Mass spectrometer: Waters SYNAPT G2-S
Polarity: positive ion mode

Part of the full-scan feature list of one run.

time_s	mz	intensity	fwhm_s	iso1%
559	197.124	3.0e2	40	-
559	429.248	2.6e2	31	-
559	186.998	1.8e2	16	-
559	191.936	1.7e2	24	-
560	125.980	3.5e2	31	-
560	163.105	2.5e2	23	-
560	227.124	1.9e2	11	-
560	122.054	1.4e2	9	-
560	111.037	1.4e2	17	-
560	353.197	1.3e2	8	-
562	174.123	2.1e2	28	-
562	161.054	1.8e2	11	-
562	167.911	1.7e2	11	-
563	351.242	4.5e2	7	-
563	191.102	4.4e2	14	-
563	281.099	3.1e2	34	-
565	312.330	2.9e2	18	-
565	172.164	2.3e2	8	-
565	157.997	1.2e2	14	-
568	215.885	1.6e2	13	-
568	91.497	1.4e2	19	-
570	214.914	4.0e2	16	-
570	208.940	2.3e2	17	-
571	77.031	4.1e2	13	-
571	192.140	2.0e2	14	-
571	219.151	1.4e2	6	-
572	245.134	3.9e2	14	-
572	145.096	2.3e2	17	-
572	331.208	2.2e2	20	-
572	268.963	1.7e2	23	-
572	176.103	1.7e2	14	-
572	131.997	1.3e2	8	-
574	243.881	2.7e2	36	-
574	317.051	2.4e2	17	-
574	139.067	2.0e2	7	-
574	147.112	1.8e2	20	-
574	158.091	1.6e2	7	-
574	219.171	1.5e2	9	-
575	157.078	3.7e2	27	-
575	189.086	3.5e2	15	-
